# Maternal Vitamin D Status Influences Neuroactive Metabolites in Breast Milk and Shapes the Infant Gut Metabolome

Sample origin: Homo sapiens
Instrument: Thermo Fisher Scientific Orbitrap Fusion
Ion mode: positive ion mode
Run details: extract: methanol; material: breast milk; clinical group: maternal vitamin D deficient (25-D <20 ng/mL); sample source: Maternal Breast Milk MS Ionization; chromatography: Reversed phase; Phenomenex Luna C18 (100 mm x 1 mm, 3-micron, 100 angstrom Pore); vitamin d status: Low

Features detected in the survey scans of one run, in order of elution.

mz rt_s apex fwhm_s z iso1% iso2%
247.1664 2084 2.4e4 3 - - -
494.8739 2084 2.3e4 10 2 39 -
369.3516 2084 1.7e4 5 - - -
299.2065 2084 1.4e4 8 - - -
151.0353 2084 1.2e4 15 - - -
166.0975 2084 1.1e4 33 - - -
370.2520 2084 2.2e4 9 1 25 -
253.6491 2085 3.5e4 13 - - -
111.5189 2085 2.4e4 18 - - -
124.9644 2085 1.9e4 19 - - -
100.9568 2085 1.4e4 15 - - -
246.6631 2085 5.4e4 12 - - -
524.8711 2085 1.2e4 9 - - -
142.9836 2086 2.4e4 19 - - -
278.6886 2086 1.9e4 10 - - -
257.1769 2086 1.4e4 11 - - -
130.9774 2086 1.3e4 17 - - -
190.9573 2086 6.2e4 68 - - -
143.9589 2086 4.0e4 12 - - -
161.9696 2086 3.2e4 15 - - -
138.9801 2086 2.9e4 16 - - -
102.5356 2086 2.5e4 11 - - -
211.0105 2086 2.3e4 16 - - -
205.6417 2086 2.0e4 10 - - -
158.9723 2086 1.8e4 11 - - -
116.0019 2086 1.5e4 16 - - -
168.9804 2086 1.4e4 12 - - -
257.1763 2086 1.4e4 5 - - -
161.0647 2086 1.3e4 13 - - -
181.9882 2087 1.0e5 11 1 7 -
328.7009 2087 5.9e4 15 2 38 -
185.9970 2087 5.1e4 21 - - -
309.1862 2087 4.1e4 16 2 42 -
338.1638 2087 2.9e4 12 - - -
559.3511 2087 2.8e4 9 - - -
455.2676 2087 2.6e4 10 1 25 -
380.7372 2087 2.3e4 17 2 28 -
524.3732 2087 2.3e4 11 - - -
145.9805 2087 1.8e4 23 - - -
442.8321 2087 1.7e4 10 2 36 -
353.1392 2087 1.6e4 12 - - -
101.0117 2087 1.5e4 24 - - -
566.4208 2087 1.3e4 8 2 63 -
313.7099 2087 1.2e4 10 2 56 -
377.7396 2087 1.2e4 10 - - -
109.5217 2087 6.7e4 13 - - -
143.9968 2087 5.6e4 11 - - -
225.6482 2087 3.6e4 10 2 36 -
142.9911 2087 2.4e4 14 - - -
114.0166 2087 2.2e4 20 - - -
285.1779 2087 2.0e4 10 2 32 -
143.9809 2088 7.5e4 20 - - -
113.0168 2088 7.4e4 24 - - -
140.9957 2088 5.6e4 14 - - -
349.7387 2088 5.4e4 10 2 60 -
112.5197 2088 4.6e4 15 - - -
371.2996 2088 3.1e4 2 - - -
358.1320 2088 2.9e4 21 - - -
169.9840 2088 1.9e4 17 - - -
117.9595 2089 1.0e5 59 - - -
308.6890 2089 8.3e4 16 - - -
140.9617 2089 6.7e4 11 - - -
380.2360 2089 5.0e4 14 - - -
226.1550 2089 4.4e4 12 2 20 -
494.3726 2089 3.0e4 9 - - -
382.2972 2089 2.0e4 13 - - -
370.7534 2089 1.4e4 8 - - -
163.9650 2089 1.2e4 18 - - -
254.1509 2089 1.1e4 10 - - -
379.2381 2089 9.9e4 15 2 43 -
188.9576 2089 6.2e4 43 - - -
526.0100 2089 5.5e4 21 - - -
133.9747 2089 3.1e4 41 - - -
175.4802 2089 2.5e4 15 - - -
118.9674 2089 2.5e4 21 - - -
256.6471 2089 2.0e4 17 - - -
202.9961 2089 1.9e4 13 - - -
391.7851 2089 1.6e4 14 - - -
145.9544 2089 1.4e4 12 - - -
389.7847 2089 1.3e4 13 - - -
357.2266 2089 1.2e4 13 - - -
100.0140 2090 4.4e4 18 - - -
523.8719 2090 2.6e4 15 - - -
471.8303 2090 2.0e4 16 2 79 -
575.4073 2090 1.2e4 13 2 90 -
321.2055 2090 1.2e4 15 2 55 -
266.9380 2090 1.1e4 21 - - -
356.1365 2090 7.4e4 25 1 17 -
484.9835 2090 4.5e4 19 1 17 -
208.0209 2090 2.6e4 20 - - -
411.7967 2090 2.5e4 17 2 67 -
244.0114 2090 2.3e4 23 - - -
112.5181 2090 1.9e4 15 - - -
157.9885 2090 1.8e4 21 - - -
135.9701 2090 1.5e4 28 - - -
286.6764 2090 1.3e4 11 - - -
372.3041 2090 1.3e4 3 - - -
390.2882 2090 1.3e4 13 - - -
382.7988 2090 1.1e4 14 - - -
101.0102 2091 1.3e4 19 - - -
298.1845 2091 1.2e4 10 - - -
458.3914 2092 2.3e4 19 - - -
139.9910 2092 1.2e4 13 - - -
116.9719 2092 7.1e4 22 - - -
101.5088 2092 3.6e4 24 - - -
157.9940 2092 1.4e4 53 - - -
182.9618 2093 3.2e4 31 - - -
286.9062 2093 2.7e4 17 - - -
224.9885 2093 2.5e4 24 - - -
154.9669 2093 2.5e4 24 - - -
499.9590 2093 2.3e4 20 - - -
160.9837 2093 2.1e4 24 - - -
644.5888 2093 1.6e4 15 - - -
119.9571 2093 1.4e4 37 - - -
371.3670 2093 1.3e4 5 - - -
310.1860 2093 1.2e4 16 - - -
257.1443 2093 1.2e4 13 - - -
405.1349 2093 3.2e4 19 - - -
184.4855 2093 2.0e4 18 - - -
354.9319 2093 1.7e4 21 - - -
502.9942 2093 1.4e4 23 - - -
546.9811 2093 1.3e4 18 - - -
412.7944 2093 1.2e4 14 - - -
178.9907 2094 5.2e4 34 - - -
123.9644 2094 2.3e4 20 - - -
221.9939 2094 1.3e4 19 - - -
171.9594 2094 1.1e4 29 - - -
130.5217 2094 2.4e4 12 - - -
142.9668 2094 2.0e4 48 - - -
166.9831 2094 1.6e4 26 - - -
207.1240 2094 1.5e4 44 - - -
201.9726 2094 1.4e4 29 - - -
196.9936 2094 1.3e4 18 - - -
372.2995 2094 1.3e4 5 - - -
172.9907 2094 1.3e4 16 - - -
171.9847 2094 1.2e4 15 - - -
200.9722 2095 9.7e4 110 - - -
371.3287 2095 9.7e4 7 - - -
284.9107 2095 7.2e4 18 - - -
545.9782 2095 6.0e4 29 - - -
119.0137 2095 5.5e4 18 - - -
502.9562 2095 4.8e4 32 - - -
110.0085 2095 3.6e4 20 - - -
125.9642 2095 3.4e4 30 - - -
150.9958 2095 2.2e4 26 - - -
504.9516 2095 2.1e4 33 - - -
371.2633 2095 1.9e4 9 - - -
170.4880 2095 1.6e4 7 - - -
181.9778 2095 1.5e4 21 - - -
166.9907 2095 1.3e4 22 - - -
512.2431 2095 1.3e4 14 - - -
181.9960 2095 1.2e4 17 - - -
137.9642 2095 1.2e4 28 - - -
527.0133 2095 1.1e4 14 - - -
121.9662 2095 4.9e4 18 - - -
643.5862 2095 3.2e4 17 - - -
403.3419 2095 1.9e4 36 - - -
407.1305 2095 1.7e4 20 - - -
434.3001 2095 1.6e4 9 - - -
252.4600 2095 1.1e4 32 - - -
224.9917 2097 1.3e4 21 - - -
240.9520 2097 1.2e4 27 - - -
217.1046 2098 5.0e4 30 - - -
162.0761 2098 3.3e4 48 - - -
112.5196 2098 3.3e4 5 - - -
388.2539 2098 1.5e4 71 - - -
220.5385 2098 1.3e4 10 - - -
325.1129 2098 1.3e4 6 - - -
103.9556 2098 1.3e4 15 - - -
371.2891 2098 1.3e4 5 - - -
147.9311 2098 5.7e4 71 - - -
300.2015 2098 1.4e4 39 - - -
193.0064 2098 1.3e4 24 - - -
108.0229 2098 1.2e4 19 - - -
140.9512 2099 3.7e4 25 - - -
145.9855 2099 1.7e4 22 - - -
189.9798 2099 1.5e4 17 - - -
166.9543 2099 1.5e4 17 - - -
371.3624 2099 1.4e4 8 - - -
167.9986 2100 6.1e4 40 - - -
216.0866 2100 1.5e4 40 - - -
126.9721 2100 7.0e4 61 - - -
331.9159 2100 1.2e4 32 - - -
123.0791 2100 1.1e4 30 - - -
371.2920 2101 2.6e4 9 - - -
149.9880 2102 2.2e4 30 - - -
434.3008 2102 1.3e4 15 - - -
371.3531 2103 1.6e4 10 - - -
432.2797 2103 1.2e4 23 - - -
202.1802 2103 4.2e4 122 - - -
389.3453 2103 3.4e4 21 - - -
371.3003 2103 9.7e4 7 1 23 -
371.4018 2104 1.5e4 11 - - -
110.5216 2106 1.2e4 4 - - -
195.0877 2106 7.1e4 18 - - -
372.2991 2106 1.3e4 23 - - -
371.3620 2107 1.6e4 8 - - -
610.3630 2107 1.7e4 28 - - -
306.6909 2108 4.2e4 21 - - -
371.3444 2108 2.1e4 19 - - -
